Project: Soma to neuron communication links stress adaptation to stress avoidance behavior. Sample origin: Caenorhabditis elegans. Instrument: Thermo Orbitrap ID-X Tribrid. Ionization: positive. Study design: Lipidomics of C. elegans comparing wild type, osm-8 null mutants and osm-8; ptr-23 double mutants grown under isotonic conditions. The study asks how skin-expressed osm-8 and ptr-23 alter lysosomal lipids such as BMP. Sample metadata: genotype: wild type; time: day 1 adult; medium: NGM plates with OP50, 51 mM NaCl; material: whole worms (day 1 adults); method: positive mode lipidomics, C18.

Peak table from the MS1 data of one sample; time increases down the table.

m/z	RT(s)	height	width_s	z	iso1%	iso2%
448.2907	644	1.7e5	18	1	25	-
334.2225	644	1.6e5	21	-	-	-
408.2593	644	1.5e5	20	-	-	-
1472.0700	645	4.3e5	8	1	102	54
436.3422	645	3.1e5	20	1	28	-
664.4914	645	2.8e5	9	1	39	-
404.2643	645	2.3e5	21	1	24	-
1454.0234	645	2.0e5	12	1	108	66
350.2174	645	2.0e5	20	-	-	-
1490.1160	647	4.6e5	8	1	85	43
290.1599	647	2.6e5	29	-	-	-
1460.0694	647	2.3e5	9	1	77	49
762.5045	647	2.2e5	9	1	45	-
780.5521	649	1.8e6	18	1	57	-
816.6226	649	1.4e6	12	1	59	17
1498.0852	649	4.5e5	8	1	111	-
759.5272	649	1.8e5	9	-	-	-
856.5823	650	6.5e5	11	1	51	14
1492.0383	650	4.3e5	8	1	89	37
758.6141	650	3.8e5	12	1	50	-
766.5738	650	1.7e5	11	1	41	-
720.5542	652	1.2e6	12	1	51	12
892.6537	652	5.6e5	12	1	66	15
792.5914	653	9.2e5	11	1	57	15
774.5042	655	6.6e5	9	1	44	12
854.6380	655	3.1e5	14	1	40	-
804.5518	656	3.3e5	6	1	37	-
840.6226	656	2.8e5	9	1	54	-
1480.0381	656	2.2e5	15	1	112	-
1006.7671	656	1.9e5	6	1	81	-
830.5665	658	1.6e6	8	1	48	17
866.6381	658	1.6e6	8	1	54	15
728.5228	658	1.3e6	12	1	53	14
654.5095	658	1.2e6	8	1	51	13
808.5348	658	3.3e5	8	1	52	-
751.6202	658	2.8e5	6	1	46	-
631.4966	658	2.2e5	8	-	-	-
586.4386	659	9.6e5	9	1	48	-
756.5539	661	1.7e6	11	1	45	-
907.6895	661	3.6e5	14	1	76	-
820.5449	662	1.7e6	11	1	41	12
820.5185	662	4.3e5	11	-	-	-
718.5377	662	3.8e5	18	1	64	-
825.5750	662	2.3e5	12	2	70	-
921.7037	664	2.3e5	12	1	72	-
820.6497	665	7.0e5	9	1	46	28
832.0766	665	5.4e5	11	1	17	-
1241.3643	665	3.2e5	8	2	125	-
937.6977	665	2.5e5	12	1	52	-
858.5384	667	2.0e5	14	1	53	-
878.6377	668	2.1e6	18	1	50	19
1229.8664	668	2.0e5	12	-	-	-
820.0774	670	1.8e5	9	-	-	-
854.6380	671	1.4e6	9	1	56	15
664.4917	671	6.0e5	8	1	43	-
796.6238	671	3.0e5	6	-	-	-
722.5129	671	1.6e5	6	-	-	-
818.5670	673	2.0e6	8	1	46	-
780.5515	674	1.3e6	9	1	51	-
816.6228	674	7.4e5	9	1	50	-
744.5545	674	6.1e5	9	1	45	-
796.5460	674	3.3e5	9	-	-	-
758.5340	674	2.7e5	6	-	-	-
742.5375	674	2.3e5	8	1	31	-
758.5243	674	2.3e5	8	-	-	-
748.5284	676	4.8e5	9	1	61	-
1486.0851	676	4.5e5	9	-	-	-
1478.1160	676	2.9e5	6	1	68	31
1448.0697	676	2.1e5	9	1	89	49
774.5031	676	1.7e5	12	-	-	-
717.5910	677	1.5e6	9	1	45	15
1442.0239	677	3.2e5	8	1	72	-
1480.0389	677	2.1e5	8	1	130	62
455.4462	677	2.0e5	8	-	-	-
778.5385	679	1.6e6	15	1	48	-
1474.0850	680	1.6e6	12	1	80	46
1498.0846	680	3.6e5	11	1	95	-
871.6895	680	3.2e5	12	1	58	-
885.7072	680	2.2e5	12	1	60	-
784.6328	682	1.5e6	12	1	43	10
784.6230	682	9.8e5	14	1	66	-
784.5232	682	4.0e5	17	1	56	-
784.6596	682	3.8e5	9	1	47	-
796.0790	682	3.0e5	12	-	-	-
784.4967	682	1.9e5	11	-	-	-
1187.3653	682	1.6e5	9	2	184	-
680.5250	683	1.6e6	12	1	48	12
1492.1324	683	1.3e6	9	1	90	38
784.6459	683	5.4e5	11	1	36	27
1436.0696	683	3.4e5	12	1	89	46
784.6731	683	2.4e5	11	-	-	-
784.5099	683	2.2e5	14	-	-	-
776.5704	683	1.9e5	9	2	103	-
822.5408	683	1.9e5	17	1	57	-
768.5518	685	1.2e6	14	1	43	-
455.4097	685	1.8e5	8	-	-	-
842.6381	686	1.9e6	17	1	55	15
795.5734	686	7.8e5	11	-	-	-
749.6157	686	1.9e5	11	1	39	-
472.4360	686	1.6e5	9	-	-	-
804.6230	688	6.1e5	14	1	48	-
828.5514	690	3.9e5	6	1	41	-
864.6232	690	3.7e5	8	1	52	-
851.6265	690	1.5e5	6	1	65	-
1448.0701	691	2.7e5	8	1	76	41
1462.0862	691	2.1e5	8	1	106	52
758.5237	693	4.6e5	11	1	59	-
816.6227	694	1.7e6	11	1	48	14
1486.0856	694	7.8e5	9	1	97	47
770.0611	694	1.8e5	8	-	-	-
758.6054	696	4.3e5	9	1	52	-
758.6277	696	2.4e5	8	-	-	-
845.6744	696	2.4e5	11	1	52	-
678.5066	696	2.3e5	9	1	41	-
614.5722	697	3.1e5	8	1	33	-
859.6905	697	1.6e5	12	-	-	-
794.5672	699	1.4e6	9	-	-	-
778.5741	699	3.2e5	11	1	46	-
830.6384	700	1.0e6	8	1	44	12
751.6198	700	3.1e5	9	1	49	-
750.5438	700	2.6e5	8	1	49	-
844.5826	700	1.9e5	18	-	-	-
332.2070	700	1.9e5	24	-	-	-
880.6541	700	1.7e5	18	1	75	-
772.5476	700	1.5e5	6	-	-	-
782.5702	702	7.2e5	11	1	64	-
604.4937	702	3.4e5	8	1	37	-
436.3423	702	3.3e5	20	-	-	-
364.2332	702	2.3e5	24	-	-	-
747.6006	702	1.9e5	8	1	44	-
350.2175	702	1.8e5	23	-	-	-
780.5885	702	1.8e5	12	1	60	-
413.2663	702	1.7e5	20	-	-	-
434.2750	702	1.6e5	15	-	-	-
644.6192	703	1.2e6	8	1	38	-
818.5670	703	1.1e6	9	1	48	-
744.5544	703	9.4e5	9	1	51	-
628.5513	703	8.5e5	8	1	40	-
854.6381	703	8.3e5	11	1	49	17
621.5431	703	6.0e5	8	1	51	-
720.5541	703	5.2e5	9	1	53	-
796.6335	703	2.2e5	8	-	-	-
432.2594	703	1.6e5	14	-	-	-
671.5935	705	1.2e6	8	1	44	-
451.4876	705	6.8e5	9	1	43	-
792.5526	705	4.0e5	11	1	51	-
547.3996	705	3.6e5	8	1	44	-
691.5106	705	3.5e5	11	-	-	-
642.6032	705	3.4e5	11	1	47	-
579.5100	705	3.0e5	8	1	39	-
1431.0995	705	2.6e5	6	1	95	-
1385.1185	705	2.6e5	9	1	66	39
828.6230	705	1.8e5	11	1	52	-
635.5224	706	1.7e6	11	1	40	9
700.6453	706	1.3e6	9	1	49	16
1409.1179	706	1.0e6	6	1	83	39
856.5821	706	5.8e5	11	1	49	-
892.6535	706	3.8e5	11	1	65	-
686.6295	706	2.6e5	8	1	41	-
1248.0557	706	2.0e5	8	-	-	-
670.5980	706	1.6e5	8	-	-	-
441.4668	708	2.0e6	9	1	35	8
656.5826	708	1.8e6	9	1	50	-
1243.1001	708	1.2e6	8	1	88	34
1421.1184	708	1.1e6	8	1	93	77
405.4456	708	9.5e5	9	1	39	-
732.5543	708	9.2e5	12	1	48	-
1388.1290	708	5.8e5	8	1	84	51
1447.1340	708	5.8e5	8	1	101	53
714.6607	708	4.6e5	9	1	62	-
1226.0740	708	4.5e5	6	1	90	-
1397.1185	708	4.1e5	9	1	115	39
423.4564	708	2.8e5	9	-	-	-
840.7178	708	2.1e5	9	-	-	-
672.6141	708	1.9e5	9	-	-	-
1359.1038	708	1.8e5	8	1	127	-
1392.0750	708	1.8e5	6	1	58	-
595.5302	708	1.5e5	9	-	-	-
800.5200	708	1.5e5	11	-	-	-
753.6483	709	8.3e5	6	-	-	-
753.5681	709	6.6e5	11	1	39	-
1443.1005	709	2.8e5	9	1	114	88
753.5556	709	2.8e5	9	-	-	-
854.7330	709	1.6e5	9	-	-	-
811.6664	711	1.2e6	12	1	48	11
1499.1757	711	4.2e5	9	-	-	-
751.6012	711	2.2e5	9	-	-	-
775.5952	712	2.0e6	14	1	41	10
830.5671	712	1.2e6	11	1	58	-
866.6382	712	8.4e5	12	1	54	-
808.5460	712	2.9e5	9	1	43	-
680.5250	714	1.5e6	8	1	48	14
794.6051	714	1.6e5	9	1	66	-
842.6378	715	4.5e5	8	-	-	-
630.5096	715	3.8e5	9	1	47	-
1469.1260	715	1.7e5	17	1	105	-
582.4731	717	1.5e5	8	-	-	-
738.5046	718	2.1e5	9	1	44	-
810.6643	718	1.6e5	18	-	-	-
728.5228	720	2.2e6	9	1	47	12
832.5826	720	2.1e6	12	1	48	-
868.6539	720	1.5e6	15	1	58	15
1432.0385	720	2.8e5	8	1	89	42
1444.0380	720	1.7e5	6	-	-	-
1488.1009	721	6.8e5	9	-	-	-
810.6509	721	4.0e5	12	1	58	-
745.5578	721	2.6e5	8	-	-	-
810.5369	721	2.1e5	12	-	-	-
844.5824	723	1.0e6	14	1	64	18
1458.0535	723	5.1e5	9	1	88	46
810.5609	723	3.1e5	11	1	40	-
1420.0376	723	2.1e5	8	1	90	53
880.6537	724	8.6e5	14	1	66	18
822.5597	724	2.0e5	9	1	50	-
806.6059	724	1.8e5	9	1	46	-
1484.0693	726	9.3e5	8	1	89	53
780.5901	727	9.0e5	11	1	54	16
1446.0541	727	4.9e5	8	1	71	38
764.5202	727	3.3e5	14	1	54	-
656.5255	727	2.5e5	11	-	-	-
524.5040	727	2.3e5	8	-	-	-
766.5387	730	7.4e5	9	1	50	-
792.6226	730	2.9e5	11	1	53	-
731.6064	730	2.8e5	11	1	66	-
782.5695	732	7.1e5	9	-	-	-
392.2646	732	1.8e5	11	-	-	-
469.4254	732	1.8e5	8	-	-	-
388.2696	732	1.7e5	15	-	-	-
757.5555	732	1.7e5	11	-	-	-
842.6379	732	1.7e5	9	1	39	-
464.2856	732	1.6e5	11	-	-	-
820.5851	734	4.9e5	11	-	-	-
436.3424	734	4.5e5	11	1	30	-
806.5689	734	4.0e5	9	1	54	-
390.2488	734	2.9e5	11	-	-	-
376.2332	734	2.8e5	14	-	-	-
350.2175	734	2.5e5	12	-	-	-
448.2908	734	2.5e5	11	-	-	-
404.2645	734	2.5e5	14	1	21	-
334.2227	734	2.4e5	11	-	-	-
413.2664	734	2.2e5	11	-	-	-
408.2593	734	2.1e5	11	-	-	-
818.5676	734	2.0e5	8	1	51	-
771.5730	734	1.9e5	20	-	-	-
854.6382	734	1.9e5	8	-	-	-
462.3064	734	1.7e5	14	-	-	-
768.5520	735	7.8e5	8	1	48	-
804.6230	735	6.5e5	8	1	41	-
380.2281	735	2.6e5	15	-	-	-
1492.1296	735	2.1e5	8	1	107	-
834.6010	737	2.2e6	9	1	56	-
466.4620	737	2.1e5	8	1	43	-
750.5431	737	1.7e5	11	1	59	-
738.5040	737	1.6e5	9	-	-	-
780.5545	738	2.3e5	12	1	73	-
1432.0381	738	1.7e5	6	-	-	-
795.5704	740	2.1e6	18	-	-	-
1476.1011	740	8.3e5	9	1	85	48
860.6951	740	2.1e5	14	-	-	-
1488.1004	741	1.8e6	9	1	94	57
773.5416	741	8.6e5	11	1	16	-
783.5761	741	7.2e5	15	2	88	-
873.7069	741	2.8e5	14	1	59	-
810.5427	741	2.3e5	12	-	-	-
772.5481	743	1.2e6	14	1	29	11
772.6316	743	1.2e6	11	1	46	-
773.6252	743	6.8e5	9	-	-	-
772.6446	743	6.4e5	12	1	38	-
1169.3651	743	3.8e5	9	2	148	-
772.6709	743	2.3e5	9	-	-	-
730.5384	744	1.7e6	9	1	42	-
613.5405	744	4.0e5	9	1	35	-
859.6891	744	3.5e5	17	-	-	-
405.4455	744	3.3e5	9	-	-	-
465.4668	744	3.1e5	9	-	-	-
406.4491	744	1.7e5	6	-	-	-
658.5990	746	7.0e5	9	1	46	-
635.5223	746	3.8e5	9	1	40	-
656.5829	746	3.8e5	9	1	35	-
1407.1011	746	3.0e5	8	1	76	42
889.7010	746	2.1e5	21	1	58	-
671.5935	746	1.5e5	6	-	-	-
797.5891	747	8.1e5	11	-	-	-
795.0672	747	1.5e5	14	-	-	-
736.5282	749	1.9e6	8	1	49	-
762.5430	749	3.8e5	8	1	46	-
684.5562	749	2.2e5	9	1	30	-
678.5079	749	2.1e5	9	-	-	-
858.5971	749	1.6e5	6	-	-	-
1433.0582	749	1.6e5	6	1	75	-
808.5851	750	8.8e5	9	1	60	-
644.5463	750	5.4e5	8	1	40	-
768.5897	750	2.6e5	9	1	55	-
792.5538	752	1.3e6	9	1	65	-
682.5404	752	3.4e5	9	1	60	-
868.6533	752	1.7e5	14	-	-	-
734.5698	755	2.2e6	9	1	47	12
788.5201	755	6.3e5	12	1	57	20
842.6375	755	2.0e5	11	1	69	-
1470.0543	755	1.7e5	11	1	64	-
759.6348	756	8.1e5	9	1	49	11
711.5669	756	2.4e5	11	1	49	-
776.6609	756	2.3e5	11	1	59	-
629.5717	756	2.1e5	11	1	38	-
720.5538	756	2.0e5	9	1	34	-
853.6435	756	2.0e5	11	-	-	-
864.6585	756	1.9e5	9	1	54	-
618.5095	758	1.4e6	9	1	39	8
731.6065	758	5.3e5	11	1	40	11
497.5295	758	4.4e5	9	1	40	-
461.5083	758	2.8e5	9	1	43	-
804.6922	758	1.9e5	9	1	73	-
781.6168	758	1.7e5	9	-	-	-
818.6384	759	5.0e5	15	-	-	-
782.5661	761	5.7e5	17	-	-	-
822.5600	761	2.0e5	8	-	-	-
880.6537	762	1.9e6	9	1	51	16
844.5823	762	1.8e6	9	1	48	15
290.1963	764	1.6e5	30	-	-	-
704.5227	765	1.8e6	14	1	43	11
763.6324	767	3.4e5	11	1	49	-
790.5359	767	2.1e5	9	1	39	-
858.5979	769	2.4e5	9	1	53	-
894.6691	769	2.2e5	12	1	55	-
288.1806	769	1.7e5	41	-	-	-
848.6161	770	6.1e5	11	1	52	-
816.6223	770	5.5e5	11	1	46	-
644.5250	770	2.9e5	12	1	49	-
803.6272	770	1.6e5	11	1	49	-
832.5825	772	5.8e5	11	1	39	-
868.6536	772	5.7e5	11	1	49	17
724.5275	772	3.3e5	9	1	41	-
1460.0695	773	6.6e5	8	1	88	46
752.5202	773	4.8e5	11	1	40	-
646.5983	775	1.7e6	9	1	43	10
497.5294	775	1.6e6	9	1	31	6
651.5537	775	7.9e5	8	1	38	-
629.5717	775	7.7e5	9	1	43	-
461.5083	775	7.0e5	9	1	38	-
674.6297	775	5.8e5	9	1	50	-
770.6057	775	5.7e5	11	1	43	-
1422.0540	775	3.1e5	8	1	96	-
350.2174	775	3.1e5	29	-	-	-
408.2593	775	2.9e5	26	-	-	-
413.2663	775	2.4e5	26	1	29	-
672.6144	775	2.0e5	9	1	40	-
434.2749	775	2.0e5	37	-	-	-
462.3062	775	1.9e5	26	-	-	-
1359.1030	775	1.8e5	6	1	96	-
462.2699	775	1.7e5	40	-	-	-
446.2750	775	1.7e5	32	-	-	-
436.3423	776	7.2e5	23	1	21	-
346.2225	776	4.0e5	41	1	24	-
406.2437	776	3.6e5	35	1	21	-
376.2331	776	3.3e5	37	-	-	-
390.2488	776	3.3e5	27	1	21	-
364.2331	776	3.2e5	30	1	15	-
404.2644	776	3.1e5	33	1	22	-
420.2593	776	3.0e5	37	1	23	-
632.5252	776	2.8e5	9	-	-	-
448.2906	776	2.7e5	27	-	-	-
334.2225	776	2.6e5	29	-	-	-
306.1912	776	2.4e5	29	-	-	-
302.1963	776	2.4e5	29	1	24	-
332.2069	776	2.3e5	37	-	-	-
418.2437	776	2.3e5	38	-	-	-
360.2382	776	2.3e5	37	-	-	-
392.2645	776	2.3e5	23	-	-	-
814.5728	776	2.1e5	8	1	48	-
320.2069	776	2.1e5	40	-	-	-
388.2695	776	2.0e5	29	1	26	-
464.2855	776	2.0e5	35	-	-	-
850.6440	776	1.9e5	8	1	57	-
352.2331	776	1.9e5	24	-	-	-
348.2381	776	1.9e5	27	-	-	-
374.2538	776	1.8e5	29	-	-	-
300.1806	776	1.8e5	32	-	-	-
432.2592	776	1.7e5	40	-	-	-
418.2800	776	1.7e5	27	-	-	-
358.2226	776	1.6e5	44	-	-	-
754.5384	778	1.5e6	9	1	46	13
782.6051	778	4.9e5	11	1	49	-
774.6819	778	2.3e5	8	1	50	-
344.2069	778	1.7e5	40	-	-	-
738.5435	779	5.6e5	8	1	47	-
762.5441	779	4.4e5	8	1	58	-
386.2539	779	1.8e5	27	-	-	-
734.5695	781	1.8e6	9	1	47	12
798.5613	781	2.6e5	8	-	-	-
810.0916	781	2.0e5	6	-	-	-
782.5668	784	1.0e6	17	1	43	-
818.6381	784	6.0e5	11	1	67	-
798.6390	784	6.0e5	9	-	-	-
798.5509	784	5.3e5	9	1	49	-
538.5196	784	2.1e5	9	1	37	-
885.7051	784	1.9e5	11	1	56	-
682.5406	785	1.2e6	12	1	47	16
1464.0997	785	4.4e5	8	1	98	45
1434.0538	785	2.0e5	9	1	90	60
1490.1165	787	1.1e6	9	1	119	46
